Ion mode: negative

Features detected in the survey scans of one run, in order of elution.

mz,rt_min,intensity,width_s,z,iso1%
1319.660,31.02,2.2e3,77,-,-
572.851,31.02,1.8e3,108,-,-
329.700,31.02,1.5e3,144,-,-
719.197,31.02,1.4e3,123,-,-
426.135,31.02,1.3e3,121,-,-
393.214,31.06,3.7e3,15,-,-
1146.540,31.10,3.2e3,15,1,57
821.341,31.10,1.6e3,10,-,-
356.935,31.15,2.4e3,148,-,-
567.173,31.19,4.5e3,19,-,-
723.247,31.19,3.5e3,12,-,-
1017.461,31.19,2.0e3,12,-,-
373.188,31.19,1.8e3,20,-,-
855.485,31.19,1.2e3,10,-,-
643.227,31.23,3.6e3,15,1,38
298.109,31.23,2.2e3,16,-,-
1178.528,31.26,4.0e3,8,-,-
174.956,31.26,2.1e3,110,-,-
160.957,31.29,5.7e3,20,-,-
242.944,31.29,2.1e3,309,-,-
697.118,31.32,1.7e4,13,1,30
593.116,31.32,9.1e3,13,-,-
974.292,31.32,5.0e3,11,-,-
593.086,31.32,5.0e3,13,-,-
700.073,31.32,4.8e3,13,-,-
220.383,31.32,3.9e3,13,-,-
738.074,31.32,3.8e3,11,-,-
593.035,31.32,3.1e3,9,-,-
1100.688,31.32,3.1e3,6,-,-
593.260,31.32,2.5e3,17,-,-
593.276,31.32,1.7e3,15,-,-
729.129,31.36,1.7e4,15,1,32
1187.817,31.36,1.5e4,9,1,31
285.041,31.36,1.5e4,15,-,-
656.149,31.36,1.3e4,13,1,29
319.580,31.36,1.3e4,11,-,-
593.655,31.36,1.1e4,9,-,-
353.574,31.36,9.8e3,13,-,-
651.111,31.36,9.8e3,13,-,-
1209.298,31.36,9.4e3,9,1,59
627.146,31.36,8.3e3,11,2,60
330.572,31.36,7.6e3,13,-,-
148.289,31.36,7.4e3,13,-,-
406.564,31.36,6.9e3,13,-,-
739.084,31.36,6.1e3,18,-,-
599.060,31.36,5.0e3,13,-,-
705.167,31.36,5.0e3,11,-,-
791.102,31.36,4.9e3,15,-,-
843.123,31.36,4.9e3,13,-,-
235.718,31.36,4.9e3,13,-,-
1000.227,31.36,4.5e3,8,2,88
769.071,31.36,4.1e3,13,-,-
749.074,31.36,4.1e3,13,-,-
677.117,31.36,4.1e3,15,-,-
683.123,31.36,3.5e3,13,-,-
588.298,31.36,3.1e3,15,-,-
817.065,31.36,2.0e3,11,-,-
683.185,31.39,1.6e4,15,1,32
901.226,31.39,1.5e4,9,2,83
835.106,31.39,1.5e4,15,1,33
655.076,31.39,1.2e4,13,1,23
1010.254,31.39,7.9e3,15,1,67
691.118,31.39,7.6e3,11,-,-
747.079,31.39,6.4e3,13,-,-
691.051,31.39,5.7e3,11,-,-
751.173,31.39,5.6e3,13,-,-
677.103,31.39,5.1e3,13,-,-
693.078,31.39,4.9e3,15,-,-
1207.553,31.39,4.7e3,15,-,-
213.055,31.39,4.5e3,9,-,-
924.732,31.39,4.1e3,7,-,-
599.085,31.39,4.0e3,13,-,-
692.070,31.39,3.6e3,17,-,-
593.060,31.39,3.5e3,15,-,-
593.243,31.39,3.3e3,13,-,-
593.044,31.39,3.3e3,15,-,-
593.077,31.39,3.3e3,15,-,-
751.076,31.39,3.0e3,11,-,-
221.963,31.39,2.3e3,106,-,-
945.082,31.39,2.2e3,13,-,-
1011.354,31.39,1.8e3,12,-,-
592.984,31.39,1.5e3,16,3,119
593.119,31.42,1.2e4,8,-,-
593.192,31.42,1.1e4,13,-,-
593.209,31.42,7.5e3,13,-,-
593.094,31.42,5.1e3,13,-,-
314.566,31.42,4.5e3,13,-,-
949.100,31.42,3.7e3,17,-,-
943.087,31.42,3.4e3,13,-,-
593.293,31.42,2.8e3,17,-,-
905.092,31.42,2.5e3,15,-,-
593.268,31.42,2.1e3,15,-,-
219.966,31.45,2.4e3,171,-,-
901.268,31.52,1.4e3,12,-,-
1152.551,31.57,5.4e3,10,1,47
1213.680,31.57,2.6e3,34,-,-
174.052,31.57,1.5e3,46,-,-
314.950,31.57,1.5e3,73,-,-
464.909,31.70,1.8e3,78,-,-
637.149,31.70,1.5e3,13,-,-
248.961,31.70,1.4e3,148,-,-
669.170,31.74,1.2e4,13,1,31
417.177,31.74,1.1e4,18,1,19
373.187,31.74,5.5e3,18,1,26
691.151,31.74,3.4e3,13,1,24
977.466,31.74,3.1e3,13,-,-
485.165,31.74,2.7e3,21,-,-
721.240,31.74,1.9e3,16,-,-
843.135,31.74,1.6e3,11,-,-
710.265,31.74,1.4e3,70,-,-
947.453,31.79,1.6e3,16,1,38
310.931,31.79,1.2e3,27,-,-
483.186,31.83,7.4e3,16,1,19
589.163,31.83,6.0e3,16,1,32
811.233,31.83,4.0e3,13,1,25
429.177,31.83,3.5e3,16,1,22
718.303,31.83,2.8e3,16,1,53
207.599,31.83,2.4e3,16,-,-
405.169,31.83,1.9e3,13,-,-
551.173,31.83,1.8e3,13,-,-
657.150,31.83,1.5e3,16,-,-
138.400,31.83,1.2e3,10,-,-
417.214,31.87,3.1e3,19,-,-
899.511,31.87,1.6e3,16,-,-
905.241,31.87,1.3e3,24,-,-
907.292,31.91,8.6e3,13,1,47
683.185,31.91,1.9e3,13,-,-
162.954,31.96,3.2e3,11,-,-
673.274,31.96,1.7e3,11,-,-
350.099,31.96,1.6e3,184,-,-
557.262,31.96,1.3e3,19,-,-
1081.512,31.96,1.3e3,18,-,-
456.030,31.96,1.2e3,74,-,-
793.298,31.96,1.2e3,13,-,-
1126.573,32.05,1.7e4,13,1,58
627.326,32.05,2.1e3,15,-,-
1240.609,32.05,1.3e3,18,-,-
798.339,32.10,1.5e4,12,2,72
949.469,32.10,1.2e4,14,1,54
775.335,32.10,4.2e3,10,2,75
832.333,32.10,2.9e3,12,2,69
752.333,32.10,2.6e3,10,2,66
1150.537,32.10,2.3e3,9,1,53
1327.587,32.14,5.3e3,11,1,54
686.291,32.14,3.9e3,11,2,48
633.183,32.14,2.2e3,14,-,-
629.295,32.14,2.0e3,14,2,95
1017.459,32.14,1.6e3,11,-,-
549.091,32.14,1.2e3,14,-,-
565.195,32.17,1.6e4,17,1,30
473.626,32.17,1.1e4,14,2,45
969.233,32.17,9.5e3,14,1,46
1268.511,32.17,5.6e3,11,1,65
315.754,32.17,5.0e3,14,3,42
1084.515,32.17,3.8e3,16,1,57
1249.570,32.17,2.2e3,11,-,-
1296.365,32.17,2.1e3,11,-,-
739.781,32.17,2.1e3,11,2,113
739.160,32.17,1.8e3,12,-,-
364.854,32.17,1.8e3,9,-,-
1230.521,32.17,1.7e3,11,1,74
1162.533,32.21,1.4e4,11,1,51
1167.223,32.21,8.4e3,14,1,54
983.229,32.21,6.8e3,14,1,42
1048.539,32.21,4.5e3,11,1,60
547.275,32.21,3.4e3,11,2,51
979.243,32.21,2.6e3,16,1,46
1031.204,32.21,2.3e3,14,-,-
1037.222,32.21,2.2e3,11,1,51
503.179,32.21,1.2e3,14,-,-
1100.690,32.24,2.3e3,186,-,-
1049.297,32.24,2.2e3,76,-,-
483.282,32.24,1.5e3,9,-,-
1374.526,32.24,1.3e3,9,-,-
617.211,32.32,4.1e3,15,1,27
1182.565,32.32,2.2e3,10,-,-
354.937,32.37,3.6e3,167,-,-
438.932,32.37,2.9e3,352,-,-
350.918,32.37,2.3e3,184,-,-
417.094,32.37,2.3e3,108,-,-
1113.542,32.37,2.1e3,11,-,-
987.250,32.37,1.6e3,14,-,-
374.125,32.42,1.1e4,19,1,22
310.109,32.42,5.4e3,19,-,-
419.137,32.42,2.8e3,16,-,-
442.113,32.42,2.8e3,19,-,-
548.090,32.42,2.8e3,19,-,-
677.231,32.42,1.9e3,16,1,49
373.141,32.42,1.9e3,19,-,-
550.087,32.42,1.9e3,16,-,-
1403.644,32.42,1.2e3,18,-,-
479.251,32.46,6.4e3,16,1,21
724.318,32.46,1.9e3,14,-,-
905.240,32.51,1.3e4,11,1,41
798.337,32.51,2.8e3,14,2,87
725.326,32.51,2.2e3,8,-,-
943.538,32.51,1.5e3,16,1,38
947.453,32.55,5.8e3,14,1,52
1405.653,32.55,3.0e3,14,1,57
1240.605,32.55,1.8e3,19,1,60
775.334,32.55,1.5e3,11,-,-
1101.694,32.55,1.2e3,11,-,-
418.905,32.55,1.2e3,67,-,-
442.927,32.60,1.7e3,70,-,-
685.237,32.60,1.2e3,16,-,-
493.100,32.60,1.2e3,11,-,-
394.109,32.64,1.3e4,357,1,18
572.851,32.64,1.6e3,99,2,94
732.316,32.64,1.6e3,12,-,-
426.135,32.64,1.4e3,71,-,-
1136.667,32.69,1.5e3,63,1,90
719.196,32.69,1.2e3,70,-,-
858.452,32.73,2.5e3,9,-,-
524.883,32.73,1.2e3,7,-,-
162.954,32.76,5.7e3,208,-,-
1155.517,32.76,5.2e3,8,1,101
1096.676,32.76,5.1e3,10,-,-
219.966,32.76,2.9e3,174,-,-
1196.490,32.76,2.8e3,10,-,-
1138.577,32.76,2.1e3,9,-,-
1126.571,32.76,2.1e3,11,-,-
1265.990,32.76,1.7e3,30,-,-
1320.660,32.76,1.7e3,35,-,-
1149.704,32.76,1.4e3,11,-,-
1226.522,32.79,1.4e4,11,1,60
1140.588,32.79,1.3e4,11,1,53
1132.481,32.79,1.2e4,10,1,54
1130.481,32.79,1.1e4,11,1,53
1180.523,32.79,9.6e3,11,1,49
1338.517,32.79,9.4e3,11,1,49
582.279,32.79,8.1e3,11,2,57
1399.667,32.79,7.1e3,11,1,77
1158.483,32.79,7.0e3,9,1,54
1113.553,32.79,4.9e3,10,1,58
1148.527,32.79,4.4e3,10,1,69
1204.485,32.79,4.3e3,10,1,83
388.190,32.79,4.1e3,10,-,-
1294.511,32.79,3.7e3,11,-,-
1118.543,32.79,3.4e3,10,-,-
1135.665,32.79,2.2e3,83,-,-
1300.532,32.79,2.2e3,7,-,-
691.265,32.79,2.0e3,18,-,-
1165.994,32.79,1.3e3,25,-,-
1017.459,32.82,8.8e3,11,1,58
160.957,32.82,7.8e3,290,-,-
1169.444,32.82,4.5e3,7,-,-
1171.443,32.82,3.5e3,7,-,-
985.447,32.82,2.9e3,13,-,-
1321.659,32.82,2.5e3,27,-,-
474.737,32.82,2.5e3,13,2,68
1078.546,32.82,2.2e3,9,-,-
1178.439,32.82,1.5e3,34,-,-
579.174,32.85,1.1e4,15,1,22
919.247,32.85,2.4e3,31,-,-
1142.521,32.88,1.8e4,9,1,49
384.190,32.88,8.9e3,11,3,61
1188.472,32.88,4.1e3,10,-,-
1319.657,32.88,2.5e3,87,-,-
1326.516,32.91,1.7e4,10,1,66
1106.543,32.91,1.5e4,10,1,56
1288.526,32.91,7.9e3,10,1,57
1282.510,32.91,4.9e3,10,1,67
1186.470,32.91,4.3e3,8,-,-
1214.471,32.91,4.1e3,10,-,-
1196.579,32.91,3.7e3,10,1,62
1210.511,32.91,3.6e3,8,-,-
1236.514,32.91,2.5e3,8,-,-
565.157,32.91,2.4e3,13,-,-
610.275,32.91,1.9e3,8,-,-
1215.607,32.94,1.6e4,11,1,59
1261.614,32.94,1.6e4,12,1,59
653.304,32.94,1.4e4,11,2,62
465.271,32.94,9.2e3,18,1,27
1213.680,32.94,4.2e3,67,1,79
668.254,32.94,2.3e3,168,-,-
180.973,32.94,1.6e3,138,-,-
266.965,32.98,4.2e3,349,-,-
687.298,32.98,1.7e3,9,-,-
836.362,32.98,1.4e3,14,-,-
1322.658,32.98,1.3e3,39,-,-
288.947,33.01,7.9e3,194,-,-
658.795,33.01,7.4e3,14,2,55
380.129,33.05,3.1e3,85,-,-
1226.586,33.05,2.6e3,10,1,61
660.295,33.10,1.0e4,12,2,63
1275.594,33.10,5.8e3,12,1,54
1229.588,33.10,3.2e3,12,1,60
592.051,33.10,2.9e3,110,-,-
987.565,33.10,1.7e3,10,-,-
456.030,33.10,1.4e3,36,-,-
1101.271,33.10,1.4e3,10,-,-
1033.286,33.13,1.4e4,12,1,51
482.650,33.13,7.9e3,12,2,46
321.770,33.13,3.8e3,12,3,40
694.289,33.13,2.2e3,10,2,67
1095.256,33.13,2.0e3,12,-,-
377.182,33.13,1.4e3,12,-,-
1094.546,33.13,1.4e3,10,-,-
286.950,33.17,1.2e4,352,-,-
413.182,33.17,1.0e4,16,1,20
987.280,33.17,4.8e3,16,1,56
348.920,33.17,3.7e3,92,-,-
525.160,33.17,2.5e3,19,-,-
290.944,33.17,1.6e3,132,-,-
457.172,33.21,3.1e3,16,-,-
607.299,33.21,1.6e3,9,-,-
795.312,33.21,1.6e3,14,-,-
661.385,33.21,1.4e3,60,-,-
677.143,33.21,1.4e3,19,-,-
1257.582,33.25,2.4e3,14,1,53
693.279,33.25,1.9e3,11,-,-
422.925,33.25,1.4e3,44,-,-
719.197,33.25,1.3e3,42,-,-
1379.590,33.28,2.0e3,11,-,-
501.236,33.28,1.3e3,26,-,-
658.044,33.28,1.3e3,18,-,-
866.304,33.28,1.2e3,25,-,-
1343.613,33.32,1.3e4,14,1,68
458.621,33.32,9.7e3,11,2,44
1457.610,33.32,7.0e3,9,1,59
943.317,33.32,6.8e3,110,-,-
953.214,33.32,6.2e3,11,1,46
305.750,33.32,5.0e3,11,3,43
751.303,33.32,4.4e3,11,2,71
694.306,33.32,4.1e3,11,-,-
804.292,33.32,3.6e3,9,2,95
712.295,33.32,2.5e3,11,2,74
694.809,33.32,1.4e3,11,-,-
1031.233,33.36,1.6e4,14,1,49
939.221,33.36,8.4e3,11,1,43
1137.209,33.36,5.6e3,11,1,41
671.305,33.36,1.9e3,11,-,-
287.953,33.36,1.4e3,49,-,-
358.130,33.36,1.3e3,12,-,-
905.240,33.40,4.7e3,19,1,42
433.209,33.40,1.9e3,10,-,-
734.327,33.40,1.3e3,17,-,-
462.911,33.44,3.7e3,107,-,-
477.199,33.44,2.9e3,21,-,-
478.061,33.44,2.4e3,54,-,-
923.287,33.44,2.0e3,12,-,-
1094.545,33.44,1.7e3,21,1,72
174.052,33.44,1.6e3,82,-,-
384.080,33.44,1.2e3,72,-,-
416.090,33.48,1.2e4,192,-,-
440.929,33.48,3.9e3,327,-,-
963.283,33.48,3.3e3,15,1,51
460.914,33.48,2.8e3,83,-,-
947.250,33.48,2.4e3,30,-,-
746.197,33.48,2.0e3,13,-,-
1066.552,33.48,1.9e3,10,-,-
314.950,33.48,1.4e3,75,-,-
447.094,33.53,5.5e3,15,1,19
1321.659,33.53,1.3e3,12,-,-
463.256,33.57,2.5e3,50,-,-
433.115,33.57,1.6e3,14,-,-
264.968,33.61,6.2e3,349,-,-
607.206,33.61,5.3e3,14,-,-
1049.294,33.61,2.8e3,99,-,-
1088.535,33.64,1.4e4,15,1,55
740.314,33.64,1.4e4,17,2,68
1001.225,33.64,6.1e3,13,1,51
563.215,33.64,1.6e3,22,-,-
1191.426,33.68,1.0e4,12,1,57
983.464,33.68,7.5e3,10,2,92
1029.398,33.68,7.2e3,12,1,39
1033.433,33.68,6.9e3,10,1,55
971.452,33.68,6.1e3,12,1,50
933.234,33.68,6.1e3,10,1,44
1011.392,33.68,4.8e3,10,1,42
1099.687,33.68,3.4e3,63,-,-
1147.418,33.68,3.4e3,12,1,64
1012.467,33.68,3.3e3,10,-,-
237.370,33.68,3.3e3,10,-,-
339.158,33.68,2.6e3,10,-,-
1017.958,33.68,2.5e3,10,-,-
443.618,33.68,2.4e3,15,-,-
1047.438,33.68,2.1e3,10,-,-
1107.202,33.68,2.1e3,13,-,-
1051.293,33.68,1.9e3,103,-,-
923.207,33.68,1.9e3,13,-,-
950.575,33.68,1.6e3,10,-,-
1095.399,33.68,1.5e3,8,-,-
353.129,33.68,1.3e3,12,-,-
949.760,33.68,1.2e3,17,-,-
1079.430,33.71,1.6e4,12,1,57
1085.446,33.71,1.4e4,12,1,55
717.310,33.71,1.1e4,15,2,65
1007.430,33.71,7.7e3,12,1,44
1298.584,33.71,6.5e3,12,1,63
1057.397,33.71,6.0e3,12,1,55
508.732,33.71,4.5e3,12,2,49
949.380,33.71,3.7e3,12,-,-
1169.547,33.71,3.0e3,8,2,94
1049.400,33.71,2.3e3,8,-,-
1228.816,33.71,2.2e3,8,3,114
225.062,33.71,2.1e3,60,-,-
1039.471,33.71,2.1e3,10,-,-
774.307,33.71,1.9e3,15,-,-
949.654,33.71,1.7e3,12,-,-
